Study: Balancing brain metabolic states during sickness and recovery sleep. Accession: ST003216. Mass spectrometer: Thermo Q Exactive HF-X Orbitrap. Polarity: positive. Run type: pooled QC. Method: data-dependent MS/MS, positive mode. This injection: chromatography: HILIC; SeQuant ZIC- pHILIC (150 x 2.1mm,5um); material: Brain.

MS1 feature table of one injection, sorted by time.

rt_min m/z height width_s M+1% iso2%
0.07 85.0759 1.7e6 4 - -
0.07 112.0868 3.9e5 4 - -
0.15 113.1072 7.9e6 7 - -
0.18 212.0987 4.7e5 10 - -
0.19 88.0756 7.5e6 7 - -
0.22 139.1229 7.9e6 47 - -
0.22 141.1385 2.8e6 6 - -
0.25 85.0759 2.0e6 4 - -
0.25 98.0711 4.5e5 6 - -
0.26 194.0843 6.3e6 4 - -
0.34 194.0843 6.0e6 7 - -
0.41 103.0864 4.9e5 3 - -
0.42 284.2941 1.6e6 4 - -
0.47 104.0705 3.7e6 7 - -
0.47 141.1384 2.7e6 14 - -
0.47 185.1647 2.2e6 38 - -
0.48 125.0708 4.0e6 35 - -
0.55 72.0807 1.5e6 16 5 -
0.57 171.1127 5.2e6 6 - -
0.57 118.0861 4.1e6 9 - -
0.57 141.1385 2.4e6 5 - -
0.58 88.0756 6.8e6 3 - -
0.58 194.0844 5.9e6 28 - -
0.63 124.0969 1.3e6 4 - -
0.66 88.0756 7.7e6 16 - -
0.70 88.0756 7.1e6 3 - -
0.71 114.0662 5.5e6 10 - -
0.71 104.0705 3.7e6 20 - -
0.74 113.1072 6.9e6 7 - -
0.76 88.0756 7.2e6 5 - -
0.76 130.0498 1.2e6 29 - -
0.77 85.0760 1.4e6 4 - -
0.79 171.1127 4.8e6 11 - -
0.80 124.0969 1.4e6 7 - -
0.84 113.1072 7.4e6 6 - -
0.84 114.0661 5.6e6 4 - -
0.84 171.1126 5.2e6 4 - -
0.89 88.0755 7.8e6 6 - -
0.90 124.0969 1.5e6 5 - -
0.93 171.1126 5.3e6 9 - -
0.95 113.1072 7.7e6 10 - -
0.95 116.1069 2.7e6 31 - -
0.95 167.1542 1.3e6 31 - -
1.02 114.0662 6.0e6 22 - -
1.05 135.1015 5.5e6 28 - -
1.06 113.1072 7.6e6 7 - -
1.06 125.0709 4.1e6 26 - -
1.06 141.1385 2.4e6 28 - -
1.08 194.0844 5.9e6 20 - -
1.08 118.0862 4.3e6 25 - -
1.08 132.1018 2.4e6 27 - -
1.09 139.1229 7.7e6 33 - -
1.09 171.1127 5.4e6 18 - -
1.09 104.0705 4.1e6 16 - -
1.10 86.0600 9.4e5 39 - -
1.15 113.1073 7.5e6 3 - -
1.18 113.1073 7.4e6 13 - -
1.19 399.2500 9.1e5 7 - -
1.21 912.5738 4.5e5 8 58 -
1.22 520.3546 3.5e6 8 29 6
1.22 385.2732 3.4e6 8 23 -
1.22 475.2966 8.5e5 7 26 -
1.22 536.3495 3.7e5 8 37 -
1.24 577.5184 1.0e6 7 39 -
1.25 515.2893 1.6e6 8 25 -
1.25 560.3469 9.6e5 7 28 -
1.25 361.2732 6.0e5 12 26 -
1.25 263.0077 4.9e5 7 - -
1.25 350.2062 3.9e5 6 36 -
1.27 627.5342 2.5e6 6 40 10
1.27 884.5427 9.6e5 9 74 32
1.27 596.3915 7.6e5 7 26 -
1.27 434.7796 7.2e5 8 46 -
1.27 880.5111 7.0e5 7 61 19
1.27 812.5428 6.4e5 7 52 27
1.27 834.5268 6.0e5 7 52 -
1.27 403.2984 3.9e5 8 - -
1.27 357.2777 3.8e5 8 - -
1.28 599.5027 1.3e6 8 39 -
1.28 788.5427 1.3e6 7 48 -
1.28 339.2890 1.2e6 19 23 -
1.28 625.5184 1.2e6 8 44 -
1.28 904.5898 8.6e5 6 48 -
1.28 790.5585 8.4e5 6 48 -
1.28 551.3338 6.8e5 8 31 -
1.28 532.3393 6.8e5 8 30 -
1.28 290.1887 5.9e5 6 47 -
1.28 651.5339 5.8e5 11 55 -
1.28 469.3283 5.2e5 8 - -
1.28 303.0295 4.3e5 8 - -
1.28 887.5640 4.0e5 6 - -
1.28 902.5743 4.0e5 6 60 -
1.28 762.5267 4.0e5 6 38 -
1.30 548.3342 1.6e6 8 31 -
1.30 504.3080 7.3e5 7 - -
1.30 520.3030 7.3e5 7 - -
1.30 546.3184 4.7e5 7 - -
1.30 299.2578 3.8e5 5 - -
1.31 272.2217 5.9e6 6 15 -
1.31 317.2795 1.6e6 5 14 -
1.31 229.0110 4.0e5 5 - -
1.33 293.1906 1.5e6 8 - -
1.33 530.3235 5.8e5 7 38 -
1.33 299.1613 5.4e5 6 - -
1.33 344.3155 5.0e5 4 - -
1.33 316.2844 3.7e5 4 - -
1.34 416.2273 8.5e5 9 - -
1.34 562.3496 6.8e5 7 33 -
1.35 776.5584 3.4e6 6 49 27
1.35 750.5433 3.0e6 7 50 -
1.35 744.5529 1.5e6 7 - -
1.35 82.4983 1.4e6 6 - -
1.36 764.5215 7.2e6 6 43 -
1.36 748.5266 6.9e6 6 47 -
1.36 792.5528 6.8e6 6 52 13
1.36 768.5530 5.6e6 6 47 12
1.36 925.2692 3.6e6 8 - -
1.36 774.5423 3.5e6 6 45 -
1.36 766.5381 3.2e6 6 41 -
1.36 790.5374 2.6e6 6 48 -
1.36 752.5585 2.2e6 6 47 -
1.36 724.5267 2.0e6 5 32 -
1.36 728.5576 1.8e6 6 45 -
1.36 740.5216 1.8e6 5 - -
1.36 82.4991 9.4e5 4 - -
1.36 585.3737 4.5e5 7 - -
1.37 878.2807 1.5e6 7 - -
1.37 611.1675 1.3e6 8 - -
1.37 226.0459 1.2e6 12 - -
1.37 612.1656 9.7e5 8 - -
1.37 718.5373 7.5e5 4 - -
1.37 610.3346 6.5e5 3 - -
1.37 185.6227 4.9e5 4 - -
1.39 373.0801 4.9e6 9 24 13
1.39 610.1832 3.3e6 6 57 33
1.39 107.0490 3.1e6 10 - -
1.39 259.1689 2.4e6 7 - -
1.39 268.9781 2.3e6 9 - -
1.39 708.5104 2.0e6 6 47 -
1.39 78.0221 2.0e6 7 - -
1.39 593.1570 1.7e6 11 49 46
1.39 250.0553 1.5e6 10 - -
1.39 266.0690 1.5e6 9 - -
1.39 684.2023 1.4e6 6 - -
1.39 415.0363 1.3e6 11 - -
1.39 680.4793 1.3e6 8 - -
1.39 651.1442 1.2e6 10 49 57
1.39 266.9984 1.2e6 5 - -
1.39 157.0466 1.0e6 10 - -
1.39 252.0172 9.9e5 11 - -
1.39 447.0986 9.6e5 6 - -
1.39 576.3311 9.2e5 4 - -
1.39 69.9090 8.8e5 6 - -
1.39 86.2463 8.6e5 6 - -
1.39 178.8657 8.3e5 7 - -
1.39 642.2095 8.3e5 6 - -
1.39 157.0485 8.2e5 7 - -
1.39 78.1332 7.5e5 5 - -
1.39 251.0373 7.1e5 5 - -
1.39 138.5436 7.0e5 6 - -
1.39 310.0043 6.7e5 4 - -
1.39 568.1906 6.4e5 4 - -
1.39 86.2472 5.3e5 3 - -
1.39 111.2784 4.9e5 4 - -
1.40 730.4626 7.8e6 9 47 14
1.40 462.1459 7.1e6 12 22 18
1.40 119.0853 6.9e6 2 - -
1.40 79.3837 6.7e6 7 - -
1.40 503.1069 6.3e6 7 30 22
1.40 585.3162 4.7e6 8 36 -
1.40 79.3845 4.7e6 6 - -
1.40 285.0092 4.6e6 9 - -
1.40 804.2624 4.3e6 6 66 46
1.40 323.0762 4.1e6 11 - -
1.40 924.2686 4.0e6 8 - -
1.40 359.0279 3.9e6 9 29 -
1.40 758.4937 3.0e6 7 63 -
1.40 926.2676 3.0e6 8 52 -
1.40 382.0439 3.0e6 8 - -
1.40 69.7979 2.8e6 7 - -
1.40 79.4952 2.6e6 6 - -
1.40 283.0300 2.6e6 10 - -
1.40 207.0315 2.5e6 5 - -
1.40 191.0708 2.2e6 9 - -
1.40 178.6148 2.2e6 7 - -
1.40 114.0733 2.1e6 5 - -
1.40 69.7985 2.1e6 7 - -
1.40 577.1256 2.0e6 6 35 39
1.40 79.4960 1.8e6 6 - -
1.40 178.6173 1.7e6 7 - -
1.40 92.7746 1.7e6 7 - -
1.40 712.4524 1.6e6 7 - -
1.40 78.0228 1.5e6 8 - -
1.40 879.2819 1.3e6 5 81 -
1.40 511.1845 1.3e6 8 - -
1.40 455.1808 1.2e6 6 - -
1.40 141.0657 1.1e6 11 - -
1.40 746.4577 1.1e6 6 - -
1.40 597.5556 1.0e6 4 - -
1.40 657.3735 9.3e5 6 - -
